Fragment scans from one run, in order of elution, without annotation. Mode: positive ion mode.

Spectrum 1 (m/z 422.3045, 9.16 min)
> 80.9484/53
> 115.1149/67
> 150.9792/67
> 158.9639/74
> 216.9265/71
> 218.9288/67
> 226.9545/100
> 227.0603/30
> 243.0266/84
> 273.9500/36
> 311.1258/27
> 331.2118/74
> 337.2220/37
> 376.3297/51
> 380.2755/43
> 394.3700/94
> 419.4418/44
> 420.2089/74
> 420.3123/43
> 420.3588/40
> 422.2998/71

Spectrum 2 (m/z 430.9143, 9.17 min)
> 90.9766/21
> 156.9837/10
> 158.9621/41
> 184.8932/9
> 209.1844/9
> 226.9507/100
> 227.9545/6
> 294.1019/8
> 294.9444/7
> 294.9757/7
> 295.9398/8
> 309.2660/6
> 320.8644/9
> 339.3477/7
> 355.3224/6
> 362.9227/6
> 363.3072/6
> 369.0999/7
> 384.3512/6
> 406.9340/8
> 429.2731/8
> 429.3166/9

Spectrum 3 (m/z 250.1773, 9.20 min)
> 121.0515/43
> 139.0426/24
> 193.8396/5
> 229.0337/31
> 250.1802/100

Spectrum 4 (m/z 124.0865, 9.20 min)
> 105.9561/18
> 124.0871/100

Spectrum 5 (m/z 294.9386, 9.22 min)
> 87.0412/21
> 90.9754/60
> 127.0163/26
> 156.9813/29
> 158.9630/100
> 160.9682/24
> 198.1052/31
> 226.9520/71
> 227.9667/25
> 233.1792/35
> 271.0940/32
> 293.1683/19

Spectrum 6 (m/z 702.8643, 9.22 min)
> 90.9739/14
> 118.9817/10
> 158.9677/16
> 202.1964/9
> 226.9515/100
> 227.9563/9
> 230.9221/8
> 236.0947/9
> 323.1969/10
> 365.1257/9
> 383.8799/9
> 417.7985/8
> 418.3231/9
> 430.9105/36
> 498.9021/11
> 521.4163/10
> 648.9244/10
> 671.4033/11
> 672.3932/9
> 680.0320/10
> 692.1442/10
> 701.0101/9

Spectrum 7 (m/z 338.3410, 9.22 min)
> 97.0658/37
> 103.8601/40
> 109.1013/38
> 139.1131/13
> 163.1510/30
> 167.1587/38
> 184.1747/35
> 201.9560/12
> 254.2505/44
> 255.0281/46
> 270.9761/26
> 278.2234/38
> 297.9690/27
> 298.2162/29
> 321.3047/35
> 322.3251/40
> 338.3449/100

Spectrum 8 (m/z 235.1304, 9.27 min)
> 107.9763/42
> 189.0955/34
> 235.1289/100

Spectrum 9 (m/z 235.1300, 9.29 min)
> 163.9726/24
> 213.0076/23
> 235.1294/100

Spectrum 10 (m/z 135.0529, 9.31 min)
> 109.9400/21
> 135.0531/100

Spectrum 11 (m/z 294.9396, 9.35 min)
> 76.9285/7
> 90.9771/100
> 142.0604/8
> 156.9858/9
> 158.9642/35
> 159.8093/3
> 159.8973/6
> 159.9627/11
> 162.8864/6
> 176.9718/11
> 184.0527/10
> 198.8919/8
> 226.1647/11
> 226.1976/8
> 226.9505/53
> 227.1678/4
> 227.7858/4
> 227.8578/4
> 227.9479/9
> 265.8562/11
> 293.1742/6
> 293.2491/6

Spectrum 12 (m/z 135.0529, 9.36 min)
> 131.8671/49
> 135.0515/100

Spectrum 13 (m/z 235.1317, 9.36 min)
> 89.8691/3
> 235.1279/100

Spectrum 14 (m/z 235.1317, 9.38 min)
> 78.0279/13
> 233.3183/7
> 235.1313/100

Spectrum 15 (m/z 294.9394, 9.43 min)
> 90.9788/43
> 112.0334/17
> 156.1677/20
> 158.9650/100
> 159.8049/8
> 159.9659/21
> 210.0544/19
> 224.9410/30
> 226.8631/6
> 226.9520/76
> 227.9579/20
> 228.9529/23
> 254.1493/21
> 278.1905/20
> 293.1346/20
> 293.1618/19
> 293.1924/18

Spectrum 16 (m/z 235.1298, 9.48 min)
> 167.0044/26
> 210.8967/13
> 214.0160/26
> 235.1295/100

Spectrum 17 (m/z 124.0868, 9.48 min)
> 83.0593/9
> 105.9685/7
> 106.0791/4
> 118.9383/9
> 124.0883/100

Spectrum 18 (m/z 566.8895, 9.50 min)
> 90.9807/16
> 92.9843/11
> 158.9651/13
> 197.9736/7
> 226.8719/9
> 226.9524/100
> 227.0307/9
> 227.9589/8
> 230.9281/8
> 245.1244/8
> 269.0870/9
> 293.1717/11
> 294.9413/15
> 298.1407/8
> 362.9312/40
> 369.8572/8
> 430.9156/55
> 498.9403/12
> 499.3735/8
> 532.3591/8
> 539.5281/11
> 563.5726/8

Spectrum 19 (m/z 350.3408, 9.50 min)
> 81.0703/11
> 83.0883/10
> 112.1007/9
> 123.1151/5
> 125.1293/9
> 163.1408/14
> 165.1666/11
> 184.0883/2
> 214.9831/14
> 216.9209/11
> 232.8999/11
> 235.2124/12
> 238.2331/4
> 240.2322/9
> 261.2721/10
> 277.1495/10
> 305.2466/11
> 321.3189/5
> 322.3215/9
> 335.2969/9
> 348.2426/6
> 350.3405/100

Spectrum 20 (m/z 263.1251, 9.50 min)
> 77.0998/35
> 222.1841/27
> 241.0343/37
> 261.1274/21
> 263.1216/100

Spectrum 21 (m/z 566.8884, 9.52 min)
> 107.9678/9
> 131.0237/12
> 142.9368/10
> 158.9625/13
> 226.9534/80
> 228.0002/12
> 294.9467/20
> 296.3299/11
> 309.2275/11
> 362.9232/96
> 406.3204/10
> 430.9131/100
> 432.9213/12
> 497.3884/9
> 499.3997/14
> 529.8331/12
> 535.3181/13
> 563.3927/10
> 564.3467/12
> 564.6109/10
> 565.3181/11
> 565.3866/10

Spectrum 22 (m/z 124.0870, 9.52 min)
> 105.9545/41
> 124.0904/100

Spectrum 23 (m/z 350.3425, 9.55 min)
> 109.0991/20
> 119.1617/5
> 120.8437/14
> 125.1314/12
> 135.0496/14
> 156.9861/11
> 158.9660/15
> 164.1532/15
> 170.1572/19
> 211.0959/15
> 216.9177/5
> 226.9495/11
> 255.2470/21
> 280.1738/15
> 285.0755/11
> 321.3104/29
> 336.1602/16
> 345.9374/6
> 350.3409/100

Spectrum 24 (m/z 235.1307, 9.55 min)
> 219.1055/18
> 235.1303/100

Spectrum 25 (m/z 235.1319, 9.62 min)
> 123.0577/26
> 179.1006/35
> 235.1302/100

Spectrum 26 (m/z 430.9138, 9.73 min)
> 90.9777/6
> 91.9936/7
> 135.0475/7
> 156.9441/6
> 158.9636/31
> 159.8753/9
> 199.9178/6
> 211.1772/7
> 226.9520/100
> 226.9827/13
> 227.9524/6
> 228.9499/7
> 232.0873/5
> 275.1139/8
> 294.9349/7
> 339.3445/6
> 362.9329/9
> 371.2204/5
> 427.2671/6
> 428.3037/11
> 428.3437/6
> 429.3235/5

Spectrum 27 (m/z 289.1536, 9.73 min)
> 119.9993/43
> 203.0997/26
> 289.1559/100

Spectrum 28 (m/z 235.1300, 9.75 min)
> 234.1156/29
> 234.2191/28
> 235.0447/23
> 235.1304/100

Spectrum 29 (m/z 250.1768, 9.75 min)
> 143.9637/6
> 147.0995/30
> 205.0458/26
> 223.9784/24
> 250.1778/100

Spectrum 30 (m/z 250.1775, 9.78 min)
> 110.0758/18
> 136.0641/19
> 184.0588/12
> 208.1619/17
> 212.0886/5
> 250.1813/100

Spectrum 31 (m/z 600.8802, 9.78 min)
> 90.9772/100
> 158.9681/58
> 160.9711/53
> 192.9216/39
> 226.9535/86
> 230.9827/34
> 237.1106/48
> 305.8691/41
> 327.9089/35
> 362.9262/66
> 384.7340/48
> 406.3250/39
> 430.9226/40
> 465.2354/65
> 468.7986/35
> 489.1070/42
> 498.9117/39
> 536.8800/33
> 558.4053/33
> 574.3705/40
> 598.7231/40
> 598.7961/50

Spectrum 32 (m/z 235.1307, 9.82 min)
> 188.8816/29
> 212.8911/33
> 217.8794/30
> 223.0769/41
> 235.1298/100

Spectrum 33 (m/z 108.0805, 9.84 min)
> 80.9376/32
> 108.0796/100

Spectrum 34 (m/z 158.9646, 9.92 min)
> 90.9111/11
> 90.9767/100
> 91.0704/10
> 158.9618/19

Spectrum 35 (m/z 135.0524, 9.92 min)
> 135.0490/100

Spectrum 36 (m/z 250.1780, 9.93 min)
> 162.9678/37
> 177.1308/30
> 203.9105/23
> 205.9263/37
> 235.9628/17
> 250.1772/100

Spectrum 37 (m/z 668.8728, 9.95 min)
> 158.9633/31
> 226.9518/100
> 227.9482/31
> 228.9613/30
> 242.9242/28
> 288.9197/29
> 314.2135/31
> 337.1343/33
> 362.9241/32
> 398.8695/37
> 450.8601/29
> 465.2257/33
> 467.1968/29
> 501.9047/29
> 504.8498/30
> 566.8971/30
> 591.9810/39
> 665.1757/47
> 665.4498/41
> 665.9607/41
> 666.2122/41
> 666.9825/39

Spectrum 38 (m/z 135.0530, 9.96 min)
> 131.6460/52
> 135.0546/100

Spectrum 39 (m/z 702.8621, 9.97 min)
> 158.9649/14
> 189.2210/14
> 226.9526/100
> 229.9558/22
> 294.9380/20
> 314.3337/17
> 319.1121/17
> 362.8487/17
> 414.8439/14
> 430.9210/38
> 445.8996/14
> 464.2230/15
> 498.8994/19
> 518.8214/16
> 566.8843/21
> 568.8919/13
> 590.8354/16
> 619.9205/14
> 631.5423/13
> 636.2543/15
> 686.0665/21
> 700.3778/14

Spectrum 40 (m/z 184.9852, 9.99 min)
> 84.9627/22
> 86.8871/30
> 98.9592/22
> 114.9545/51
> 115.9614/64
> 116.9708/54
> 117.9776/67
> 125.9882/78
> 128.9646/35
> 132.9651/38
> 133.9677/24
> 134.9593/36
> 137.9728/24
> 143.9592/95
> 143.9965/100
> 145.1830/34
> 145.9537/38
> 153.0685/26
> 161.9716/73
> 169.9963/28
> 179.9786/22
> 181.9744/24

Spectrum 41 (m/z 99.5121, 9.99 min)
> 79.0158/39
> 80.9377/30
> 87.0020/29
> 88.0067/50
> 88.0254/41
> 88.9984/32
> 91.0211/40
> 94.9623/38
> 96.0098/45
> 97.0083/100
> 97.0298/52
> 98.0098/64

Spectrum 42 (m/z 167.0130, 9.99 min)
> 84.9594/56
> 90.9358/3
> 102.9697/10
> 116.9703/4
> 117.8647/2
> 118.9490/4
> 119.9576/3
> 120.9814/3
> 121.9854/3
> 123.0487/3
> 125.9558/3
> 125.9864/100
> 126.0273/3
> 126.9883/7
> 134.9941/4
> 138.1621/3
> 143.9970/65
> 144.0373/4
> 145.0036/4
> 153.0072/9
> 162.0064/17
> 163.0135/3

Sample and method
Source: Homo sapiens
Acquired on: maXis
Study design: Skin molecules were sampled by swabbing the hands of volunteers and their mobile phones to test whether traces of a person can be detected on objects. Runs cover several hand samples per volunteer plus one phone sample.
Extract: ethanol-water (1:1)
Material: hand skin swab
Method: C18 reverse phase, ESI positive, maXis
Clinical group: healthy
Study: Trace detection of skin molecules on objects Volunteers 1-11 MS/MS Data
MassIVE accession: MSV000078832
